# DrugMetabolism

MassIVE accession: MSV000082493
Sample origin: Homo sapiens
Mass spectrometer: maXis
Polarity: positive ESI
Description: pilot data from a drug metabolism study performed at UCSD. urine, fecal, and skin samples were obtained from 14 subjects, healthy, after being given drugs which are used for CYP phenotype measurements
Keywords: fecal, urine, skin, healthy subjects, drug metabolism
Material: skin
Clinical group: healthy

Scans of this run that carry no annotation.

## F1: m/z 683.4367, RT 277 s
{89.0553, 50};{124.0780, 16};{133.0832, 100};{155.0970, 20};{177.1106, 69};{199.1227, 27};{221.1376, 46};{243.1501, 20};{247.2058, 24};{265.1643, 19};{291.2326, 39};{680.3991, 19};{680.9251, 28};{681.4333, 22}

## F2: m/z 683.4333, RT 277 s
{89.0552, 57};{133.0834, 100};{155.0964, 25};{165.0891, 19};{177.1104, 89};{199.1242, 49};{221.1378, 65};{243.1509, 44};{247.2056, 21};{265.1642, 26};{291.2317, 39};{680.3997, 34};{680.9285, 62};{681.4274, 52}

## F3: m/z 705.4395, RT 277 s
{89.0552, 3};{133.0832, 6};{177.1106, 4};{221.1378, 4};{365.1364, 100};{366.1404, 21};{702.9401, 6};{703.4352, 6}

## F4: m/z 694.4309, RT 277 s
{89.0550, 60};{133.0830, 100};{144.0738, 39};{166.0874, 48};{177.1101, 80};{188.1026, 42};{232.1282, 41};{247.2043, 43};{254.1411, 37};{291.2314, 51};{333.2164, 40};{691.3954, 45};{691.8947, 37};{694.4323, 63}

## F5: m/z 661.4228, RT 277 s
{89.0554, 60};{133.0829, 100};{155.0959, 37};{177.1101, 84};{199.1256, 44};{221.1375, 55};{243.1510, 33};{247.2045, 36};{265.1635, 23};{291.2322, 56};{365.1359, 33};{658.3867, 33};{658.9145, 59};{659.4119, 58}

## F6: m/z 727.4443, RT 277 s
{89.0550, 4};{133.0830, 8};{175.0954, 2};{177.1108, 6};{199.1245, 2};{221.1364, 5};{243.1496, 2};{247.2036, 2};{265.1640, 2};{291.2316, 4};{724.4249, 3};{724.9532, 12};{725.4541, 9};{727.4344, 100}

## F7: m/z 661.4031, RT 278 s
{89.0560, 5};{133.0832, 9};{155.0976, 3};{177.1110, 7};{199.1246, 3};{221.1390, 4};{243.1513, 3};{247.2046, 3};{265.1640, 2};{291.2322, 4};{658.3867, 3};{658.9161, 10};{659.4135, 8};{661.3951, 100}

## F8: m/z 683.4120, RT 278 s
{89.0559, 4};{121.0614, 2};{133.0826, 8};{177.1111, 5};{199.1246, 2};{221.1377, 4};{243.1491, 2};{247.2047, 2};{291.2318, 4};{672.4183, 2};{680.3989, 4};{680.9274, 9};{681.4288, 6};{683.4086, 100}

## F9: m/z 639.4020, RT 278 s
{89.0551, 81};{133.0833, 100};{155.0968, 42};{165.0883, 22};{177.1098, 76};{199.1241, 46};{221.1381, 50};{243.1509, 37};{247.2056, 38};{265.1640, 21};{291.2306, 46};{636.3752, 43};{636.8995, 81};{637.4020, 62}

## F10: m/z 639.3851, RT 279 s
{89.0542, 3};{133.0830, 8};{155.0974, 2};{165.0892, 2};{177.1119, 6};{199.1238, 2};{221.1372, 3};{243.1523, 2};{265.1646, 2};{291.2323, 3};{636.3705, 3};{636.8995, 6};{637.4040, 4};{639.3825, 100}

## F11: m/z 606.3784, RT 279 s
{89.0549, 94};{133.0833, 100};{144.0751, 41};{166.0893, 68};{177.1102, 62};{188.1030, 43};{210.1139, 47};{232.1292, 46};{247.2050, 49};{291.2312, 63};{333.2146, 40};{407.2039, 40};{451.2278, 40};{603.3478, 40}

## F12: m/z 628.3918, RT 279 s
{89.0551, 67};{133.0826, 100};{166.0888, 29};{177.1104, 52};{188.1016, 51};{210.1158, 30};{221.1380, 29};{232.1277, 34};{247.2052, 34};{254.1428, 32};{291.2318, 44};{311.2040, 29};{451.2354, 29};{625.3541, 41}

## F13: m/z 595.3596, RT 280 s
{89.0552, 6};{121.0634, 2};{133.0831, 10};{155.0964, 3};{165.0903, 2};{177.1107, 7};{199.1256, 2};{221.1381, 4};{247.2058, 3};{291.2324, 3};{592.3466, 6};{592.8744, 5};{593.3768, 4};{595.3565, 100}

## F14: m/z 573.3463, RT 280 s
{89.0550, 3};{133.0832, 11};{155.0968, 3};{165.0898, 2};{177.1097, 5};{199.1251, 3};{221.1383, 3};{247.2073, 2};{291.2304, 3};{562.3471, 2};{570.3355, 3};{570.8597, 3};{571.3411, 3};{573.3433, 100}

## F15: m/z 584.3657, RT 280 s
{85.0978, 20};{89.0556, 40};{133.0832, 74};{144.0743, 18};{166.0896, 16};{177.1092, 45};{188.1013, 22};{210.1146, 14};{221.1360, 19};{232.1310, 21};{254.1420, 16};{291.2350, 12};{581.3310, 100};{582.3369, 30}

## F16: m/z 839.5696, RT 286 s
{835.4877, 1};{835.6165, 2};{836.4995, 1};{837.5510, 1};{839.5687, 100}

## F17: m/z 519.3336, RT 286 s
{517.3713, 100};{519.3317, 32}

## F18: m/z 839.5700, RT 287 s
{835.6182, 2};{836.6133, 1};{837.5555, 1};{839.5696, 100}

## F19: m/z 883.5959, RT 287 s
{879.6444, 2};{881.5772, 1};{883.5955, 100}

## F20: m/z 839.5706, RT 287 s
{835.6208, 1};{836.6165, 1};{839.5695, 100}

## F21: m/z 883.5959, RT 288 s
{879.6425, 1};{880.6548, 1};{883.5956, 100}

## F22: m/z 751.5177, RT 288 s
{749.4633, 1};{751.5175, 100}

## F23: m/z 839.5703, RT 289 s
{835.6163, 1};{836.6094, 1};{839.5698, 100}

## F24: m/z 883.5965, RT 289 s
{879.6426, 2};{880.6434, 1};{883.5959, 100}

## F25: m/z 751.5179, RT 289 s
{751.5181, 100}

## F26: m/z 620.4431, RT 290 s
{540.0081, 4};{620.4423, 100}

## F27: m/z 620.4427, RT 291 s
{540.0059, 2};{620.4433, 100}

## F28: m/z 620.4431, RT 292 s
{540.0077, 3};{620.4430, 100}

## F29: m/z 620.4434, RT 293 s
{540.0086, 2};{620.4427, 100}

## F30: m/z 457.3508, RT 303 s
{207.1735, 3};{208.1776, 1};{229.1589, 2};{233.1562, 1};{437.3404, 2};{438.3490, 1};{455.3509, 10};{457.3503, 100}

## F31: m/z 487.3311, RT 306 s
{423.3279, 9};{424.3292, 6};{441.3394, 9};{469.3321, 100};{470.3347, 23};{471.3420, 5};{485.1109, 3};{485.3277, 29}

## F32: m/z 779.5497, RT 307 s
{133.0853, 3};{312.3013, 2};{465.2887, 3};{465.3279, 2};{466.2980, 2};{775.4819, 5};{775.5566, 3};{775.8600, 4};{776.5261, 2};{776.6081, 3};{777.4720, 4};{777.5279, 6};{777.8118, 3};{779.5483, 100}

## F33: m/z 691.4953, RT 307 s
{184.0703, 7};{188.1038, 2};{337.1012, 2};{369.3008, 2};{415.2364, 3};{451.2672, 12};{452.2704, 3};{677.4711, 3};{687.4625, 3};{688.4219, 3};{688.4788, 5};{689.4275, 10};{689.4788, 10};{691.4944, 100}

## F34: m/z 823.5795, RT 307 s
{133.0888, 3};{167.0872, 3};{184.0728, 3};{247.1252, 2};{365.1326, 3};{451.2614, 3};{804.5280, 3};{819.5229, 8};{820.5081, 7};{820.5535, 7};{821.4649, 4};{821.5085, 6};{821.5659, 5};{823.5735, 100}

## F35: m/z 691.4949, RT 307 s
{129.0488, 1};{153.1084, 1};{227.1275, 2};{261.1088, 1};{267.1527, 2};{451.2657, 11};{452.2819, 3};{453.2779, 4};{645.4521, 2};{649.4534, 1};{688.4244, 3};{688.4606, 4};{689.4796, 6};{691.4961, 100}

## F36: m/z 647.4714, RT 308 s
{166.0878, 2};{217.1025, 4};{283.0743, 2};{283.2622, 4};{337.1068, 29};{338.1067, 3};{401.2454, 2};{439.3249, 3};{644.4429, 7};{644.4973, 2};{645.3433, 2};{645.3912, 5};{645.4459, 15};{647.4678, 100}

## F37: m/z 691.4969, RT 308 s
{151.1076, 1};{201.1242, 1};{217.1334, 1};{255.1499, 1};{261.1088, 3};{337.1065, 2};{451.2652, 6};{452.2736, 1};{523.7556, 1};{688.4277, 1};{688.4737, 3};{689.4742, 4};{689.9255, 2};{691.4959, 100}

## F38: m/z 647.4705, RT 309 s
{99.0735, 1};{108.0844, 1};{123.1128, 1};{205.0843, 1};{337.1047, 19};{367.1687, 1};{369.1899, 1};{435.3226, 1};{644.0578, 1};{644.3776, 1};{644.4493, 2};{644.5798, 1};{645.4340, 4};{647.4692, 100}

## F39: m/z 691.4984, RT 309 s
{154.0820, 2};{177.1122, 2};{366.1378, 1};{451.2664, 1};{510.4175, 4};{511.4279, 2};{687.4677, 2};{688.4302, 2};{688.4748, 5};{689.4315, 7};{689.4855, 4};{689.7397, 2};{689.9328, 2};{691.4950, 100}

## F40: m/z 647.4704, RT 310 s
{89.0576, 1};{171.1147, 1};{173.0741, 1};{177.1098, 1};{337.1056, 22};{338.1109, 2};{361.2565, 1};{383.3268, 1};{634.4594, 1};{644.4399, 2};{645.4108, 3};{645.4442, 4};{645.8981, 1};{647.4690, 100}

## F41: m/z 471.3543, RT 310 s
{189.1074, 2};{383.3322, 6};{425.3424, 9};{426.3485, 3};{435.3202, 2};{451.3238, 2};{452.3334, 1};{453.3354, 46};{454.3418, 13};{455.3434, 3};{469.3395, 4};{471.3575, 100}

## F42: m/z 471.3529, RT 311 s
{189.1095, 2};{367.3062, 2};{383.3294, 2};{384.3363, 3};{425.3450, 4};{426.3420, 2};{437.3367, 1};{451.3182, 1};{453.2780, 1};{453.3364, 35};{454.3427, 11};{455.3447, 3};{469.3396, 10};{471.3598, 100}

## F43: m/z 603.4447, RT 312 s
{147.0674, 1};{247.2051, 1};{261.1034, 1};{365.1389, 2};{397.2131, 1};{447.3152, 1};{587.4031, 1};{600.3258, 1};{600.4205, 3};{600.9421, 1};{601.3737, 2};{601.4298, 5};{601.8737, 1};{603.4432, 100}

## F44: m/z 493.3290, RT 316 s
{89.0549, 2};{177.1066, 1};{199.1575, 1};{277.2148, 2};{383.3306, 1};{413.3204, 1};{441.2049, 2};{449.3282, 3};{490.3600, 3};{490.8688, 2};{491.2367, 1};{491.3353, 7};{491.3885, 2};{493.3312, 100}

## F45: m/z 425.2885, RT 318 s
{185.1317, 1};{340.2747, 1};{381.3166, 3};{409.3073, 1};{423.2399, 1};{425.2882, 100}

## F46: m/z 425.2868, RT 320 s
{135.1129, 2};{149.1316, 2};{173.0813, 2};{180.9891, 6};{325.2870, 3};{327.2310, 3};{345.2859, 2};{389.2970, 3};{393.3481, 2};{396.8336, 2};{411.3346, 2};{411.3680, 4};{423.2924, 2};{425.2890, 100}

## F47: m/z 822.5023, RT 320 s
{177.1065, 4};{311.2942, 16};{365.1395, 4};{369.2972, 12};{792.8161, 4};{807.4916, 3};{818.4696, 3};{818.5165, 3};{819.5069, 8};{819.5493, 11};{820.5066, 13};{820.5648, 8};{820.8524, 18};{822.4984, 100}

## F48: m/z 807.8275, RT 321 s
{177.1053, 2};{311.2915, 17};{311.3265, 3};{312.3015, 5};{463.3207, 2};{800.1594, 3};{803.5144, 9};{804.5157, 27};{804.9567, 3};{805.0161, 2};{805.5186, 11};{805.8372, 11};{806.1672, 19};{807.8248, 100}

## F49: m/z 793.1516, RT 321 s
{144.0738, 2};{177.1089, 1};{254.1431, 2};{311.2935, 11};{312.3013, 3};{313.3042, 1};{337.1139, 2};{789.5170, 2};{789.8455, 2};{790.5344, 2};{791.1619, 14};{791.2781, 1};{791.4968, 14};{793.1494, 100}

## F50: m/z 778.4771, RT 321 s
{133.0847, 3};{188.1028, 2};{283.2585, 3};{311.2959, 15};{312.3005, 3};{337.1037, 2};{435.2186, 2};{463.3143, 4};{775.4651, 3};{775.5107, 2};{776.4877, 11};{776.8177, 14};{776.8865, 2};{778.4749, 100}

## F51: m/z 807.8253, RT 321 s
{133.0855, 5};{177.1118, 6};{311.2941, 15};{369.2978, 5};{463.3202, 9};{803.5094, 12};{804.5135, 54};{805.0135, 44};{805.3143, 4};{805.5196, 37};{805.8383, 10};{806.0278, 6};{806.1734, 16};{807.8236, 100}

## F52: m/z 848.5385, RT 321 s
{89.0540, 5};{133.0826, 4};{283.2675, 4};{439.3459, 4};{589.4941, 5};{793.1304, 3};{793.4907, 4};{838.5154, 3};{845.5192, 16};{845.6125, 6};{846.0562, 17};{846.5561, 23};{846.8479, 4};{848.5370, 100}

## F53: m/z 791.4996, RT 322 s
{87.0401, 12};{89.0551, 14};{133.0834, 12};{177.1118, 18};{311.2948, 100};{312.2950, 32};{337.1084, 12};{463.3216, 15};{475.3178, 14};{787.4880, 14};{788.4810, 14};{788.5689, 13};{789.5156, 67};{791.4940, 78}

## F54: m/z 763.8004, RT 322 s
{89.0558, 2};{133.0825, 2};{144.0748, 2};{177.1115, 2};{311.2950, 14};{312.2957, 3};{756.4723, 2};{760.4930, 7};{760.9891, 2};{761.4913, 4};{761.5401, 6};{761.8119, 10};{762.1447, 14};{763.8001, 100}

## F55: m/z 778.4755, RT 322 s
{133.0836, 3};{166.0883, 2};{177.1112, 4};{188.1004, 3};{265.1632, 4};{311.2949, 14};{312.3022, 6};{337.1106, 3};{463.3183, 2};{775.4915, 7};{775.9612, 4};{776.4874, 12};{776.8249, 11};{778.4754, 100}

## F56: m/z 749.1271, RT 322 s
{87.0405, 1};{89.0560, 4};{133.0835, 4};{210.1182, 2};{311.2950, 13};{312.2963, 5};{745.4237, 2};{745.4949, 2};{745.5256, 2};{746.4838, 2};{747.1390, 12};{747.4752, 10};{747.5518, 2};{749.1252, 100}

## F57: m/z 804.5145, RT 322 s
{89.0561, 3};{283.2597, 3};{311.2896, 2};{365.1355, 3};{749.1317, 5};{749.4553, 5};{763.8150, 3};{789.7769, 3};{790.1291, 2};{800.5550, 2};{801.5013, 7};{802.0359, 11};{802.5296, 14};{804.5145, 100}

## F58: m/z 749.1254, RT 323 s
{133.0831, 2};{144.0771, 1};{166.0885, 2};{177.1118, 2};{221.1377, 1};{232.1325, 2};{311.2944, 13};{312.2967, 4};{741.4681, 2};{745.5070, 2};{746.5050, 2};{747.1398, 11};{747.4736, 19};{749.1238, 100}

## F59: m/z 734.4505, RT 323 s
{89.0553, 3};{133.0834, 4};{166.0867, 3};{168.1046, 2};{311.2934, 17};{312.2983, 3};{556.4587, 3};{574.4643, 2};{727.4597, 2};{731.1485, 2};{731.4843, 4};{732.4633, 10};{732.7938, 13};{734.4490, 100}

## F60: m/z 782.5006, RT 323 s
{133.0805, 2};{283.2615, 3};{734.1089, 2};{734.4481, 3};{734.7786, 3};{771.9990, 2};{778.4766, 15};{778.8119, 9};{779.1467, 7};{779.4706, 4};{779.5411, 5};{780.0169, 10};{780.5256, 10};{782.4990, 100}
